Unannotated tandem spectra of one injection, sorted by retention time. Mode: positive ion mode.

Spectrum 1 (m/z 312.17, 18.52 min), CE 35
162.97=6
293.45=7
294.29=10
294.90=100

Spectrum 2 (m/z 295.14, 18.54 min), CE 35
145.04=46
150.06=32
162.96=100
166.17=26
191.11=29
209.09=26
249.09=20
258.77=25
277.15=75
286.35=25

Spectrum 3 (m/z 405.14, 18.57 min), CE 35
319.30=7
361.24=100

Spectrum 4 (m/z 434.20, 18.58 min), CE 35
127.05=17
128.10=7
237.12=22
255.11=31
301.24=7
302.24=10
371.25=7
398.50=23
399.20=100
416.28=15

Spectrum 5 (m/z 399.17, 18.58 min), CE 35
131.10=23
161.03=4
163.09=69
201.24=11
205.23=4
219.08=10
237.08=100
366.15=4
367.25=3
381.13=7

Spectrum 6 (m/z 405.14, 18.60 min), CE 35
319.31=6
361.28=100

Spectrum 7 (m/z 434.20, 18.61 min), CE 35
127.05=62
128.06=21
237.05=22
255.11=24
289.00=4
290.00=4
389.19=6
398.49=27
399.10=100
416.17=10

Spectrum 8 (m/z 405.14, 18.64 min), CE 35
319.21=6
361.22=100

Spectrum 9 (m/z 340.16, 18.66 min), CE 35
105.02=4
231.04=4
248.96=100
266.95=4
304.96=5

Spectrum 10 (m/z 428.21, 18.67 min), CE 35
135.05=100
213.12=43
231.15=57
247.26=67
248.29=31
347.05=65
353.23=92
354.23=59
365.03=53
384.32=48

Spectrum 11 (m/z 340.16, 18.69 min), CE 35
104.91=3
231.05=3
249.05=100
266.31=3
266.98=3
304.93=5

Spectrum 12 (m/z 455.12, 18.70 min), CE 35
185.15=10
267.14=13
311.21=21
329.15=100
353.22=12
393.25=62
395.15=64
437.16=11

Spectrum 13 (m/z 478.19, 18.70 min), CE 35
433.10=100

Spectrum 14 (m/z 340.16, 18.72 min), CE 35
105.04=3
231.00=4
248.93=100
266.81=5
304.81=4

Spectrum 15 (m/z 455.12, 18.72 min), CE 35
185.17=9
267.25=12
311.27=18
329.11=100
353.19=11
393.20=60
395.20=61
437.19=11

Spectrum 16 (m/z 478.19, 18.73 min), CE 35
433.10=100

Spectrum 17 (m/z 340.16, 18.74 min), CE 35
105.08=4
230.96=4
249.01=100
266.88=4
304.89=5

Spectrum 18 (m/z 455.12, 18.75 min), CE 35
185.11=10
267.22=13
311.23=21
329.10=100
353.16=12
393.18=63
395.19=67
437.24=12

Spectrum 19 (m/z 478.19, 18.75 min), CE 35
433.15=100

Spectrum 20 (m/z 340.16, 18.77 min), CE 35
104.99=4
230.98=4
248.95=100
266.64=7
304.79=5

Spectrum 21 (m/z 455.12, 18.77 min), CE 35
185.10=9
267.13=15
311.17=22
329.20=100
353.17=12
393.21=60
395.17=63
437.19=12

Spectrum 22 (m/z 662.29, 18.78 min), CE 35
324.11=14
445.42=15
471.07=15
501.14=25
515.49=21
565.08=13
588.00=30
617.00=24
644.26=100
652.75=14

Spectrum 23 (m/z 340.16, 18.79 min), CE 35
105.03=3
230.99=3
248.98=100
266.85=5
304.87=4

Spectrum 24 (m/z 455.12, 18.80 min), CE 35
185.10=7
267.23=10
311.24=19
329.13=100
353.23=10
393.17=58
395.24=60
437.22=9

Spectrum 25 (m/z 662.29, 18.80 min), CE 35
339.84=28
483.07=26
499.55=27
590.28=22
598.43=36
617.11=46
618.39=42
625.35=26
643.42=29
644.31=100

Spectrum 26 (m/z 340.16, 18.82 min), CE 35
105.09=3
231.02=4
248.94=100
266.75=5
304.83=4

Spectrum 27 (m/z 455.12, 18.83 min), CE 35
185.12=8
267.15=12
311.19=20
329.22=100
353.08=10
393.26=58
395.22=64
437.28=11

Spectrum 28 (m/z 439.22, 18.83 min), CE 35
126.98=6
144.87=18
258.93=54
277.10=36
288.99=7
294.98=100
306.92=34
312.84=10
377.07=22
420.89=29

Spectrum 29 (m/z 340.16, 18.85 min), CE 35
105.03=3
231.08=4
248.89=100
266.92=4
304.89=5

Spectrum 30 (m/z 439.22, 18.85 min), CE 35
145.03=16
241.12=10
259.02=48
276.98=34
289.14=9
294.94=100
306.76=34
312.98=10
377.24=14
420.92=30

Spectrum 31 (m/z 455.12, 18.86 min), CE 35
185.10=9
189.15=3
267.27=11
311.18=22
329.18=100
353.30=10
393.24=59
395.22=62
437.22=13

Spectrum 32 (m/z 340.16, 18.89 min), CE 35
105.07=3
231.18=3
248.97=100
266.56=6
304.88=5

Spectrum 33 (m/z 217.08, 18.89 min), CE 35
82.97=19
89.01=48
100.98=20
116.95=8
199.12=100

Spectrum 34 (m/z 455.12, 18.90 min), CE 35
185.11=8
189.17=12
267.13=14
311.26=21
329.17=100
353.26=11
393.25=59
395.15=63
437.23=19

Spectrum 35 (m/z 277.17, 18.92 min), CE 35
114.08=13
115.06=11
147.06=3
217.23=16
218.16=7
235.20=4
260.20=100

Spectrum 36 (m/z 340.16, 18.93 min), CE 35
104.97=3
231.08=4
248.98=100
266.81=4
304.88=5
322.20=4

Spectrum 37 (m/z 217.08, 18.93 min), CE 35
70.93=3
83.06=16
88.93=46
101.03=19
117.06=9
199.12=100

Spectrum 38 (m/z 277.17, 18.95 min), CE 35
114.09=14
115.11=12
147.04=4
217.22=19
218.19=8
235.22=4
260.19=100
261.20=15

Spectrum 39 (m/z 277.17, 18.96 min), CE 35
114.10=9
115.06=11
116.15=4
218.18=16
219.23=6
236.27=4
260.51=10
261.28=100

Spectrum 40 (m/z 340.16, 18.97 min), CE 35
105.04=3
230.97=3
248.93=100
266.90=4
294.16=7
304.75=8
322.16=10

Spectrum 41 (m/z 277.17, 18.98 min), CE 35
114.08=15
115.07=11
147.05=5
217.21=19
218.23=9
235.16=5
260.22=100
261.16=18

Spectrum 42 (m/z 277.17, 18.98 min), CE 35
114.10=8
115.01=12
116.06=4
218.20=14
219.26=5
236.22=4
261.18=100

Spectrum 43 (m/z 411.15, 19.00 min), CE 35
203.23=7
305.28=6
361.36=14
362.14=81
363.24=8
364.19=5
379.24=14
393.29=20
394.14=100

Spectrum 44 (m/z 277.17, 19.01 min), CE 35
114.08=16
115.08=13
147.09=5
217.18=19
218.29=10
235.23=5
260.26=100
261.26=15

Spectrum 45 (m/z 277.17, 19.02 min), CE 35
114.07=10
115.08=12
116.03=4
218.19=17
219.19=6
236.20=5
260.34=9
261.26=100

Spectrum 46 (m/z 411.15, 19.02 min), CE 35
203.07=4
305.23=5
362.13=69
363.23=7
364.11=6
379.20=11
393.47=16
394.14=100

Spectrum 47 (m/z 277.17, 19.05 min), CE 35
114.09=17
115.07=11
147.05=4
217.21=18
218.25=9
235.11=5
260.17=100
261.21=16

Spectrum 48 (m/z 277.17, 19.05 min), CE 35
114.07=8
115.04=11
116.02=4
218.20=15
219.16=5
236.25=5
260.15=9
261.24=100

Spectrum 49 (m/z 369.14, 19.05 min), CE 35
337.12=100
350.44=4
351.16=34

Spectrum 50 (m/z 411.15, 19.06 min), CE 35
203.14=4
249.07=3
305.29=6
361.17=6
362.18=53
363.26=7
364.19=5
379.18=6
393.30=28
394.13=100

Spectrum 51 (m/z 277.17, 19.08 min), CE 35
114.08=15
115.07=12
147.01=4
217.22=19
218.18=9
235.12=6
260.15=100
261.23=17

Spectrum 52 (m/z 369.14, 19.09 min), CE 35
337.13=100
351.16=35

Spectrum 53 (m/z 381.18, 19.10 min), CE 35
219.22=9
248.96=23
259.25=6
335.21=6
337.12=23
345.10=27
349.23=5
362.11=8
363.00=100
364.12=7

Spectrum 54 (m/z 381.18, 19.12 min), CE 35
249.15=24
334.19=8
335.16=14
337.12=16
344.44=12
345.15=22
362.19=33
362.97=100
364.20=13
372.31=7

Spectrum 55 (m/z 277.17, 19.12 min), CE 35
114.08=13
115.13=9
147.15=4
217.17=17
218.21=6
235.29=5
260.13=100

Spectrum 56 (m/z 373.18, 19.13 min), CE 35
146.98=6
211.23=100
253.25=6
289.11=16
309.11=7
327.28=24
329.28=14
337.02=5
354.31=6
355.26=33

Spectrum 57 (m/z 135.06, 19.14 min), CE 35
88.19=5
88.94=100
107.02=8
116.99=14

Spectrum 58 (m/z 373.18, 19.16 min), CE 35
128.91=18
147.05=25
211.18=100
258.93=41
327.28=40
328.51=25
329.25=23
354.05=20
355.15=55
356.16=26

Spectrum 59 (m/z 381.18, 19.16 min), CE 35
173.04=11
249.00=15
335.17=15
337.10=33
345.12=36
349.13=12
362.52=47
363.16=100
364.19=12
372.07=12

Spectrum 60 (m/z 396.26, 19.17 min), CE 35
141.07=7
153.22=9
171.08=54
189.02=100
332.64=4
333.28=22
350.88=29
364.06=5
378.18=10
379.10=4

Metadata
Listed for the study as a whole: Medicago truncatula, blank sample
Instrument: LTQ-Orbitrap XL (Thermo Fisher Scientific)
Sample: tissue: shoot; cultivar: Jemalong A17; organism: Medicago truncatula
Study: Medicago truncatula shoot metabolite analysis using stable isotopes
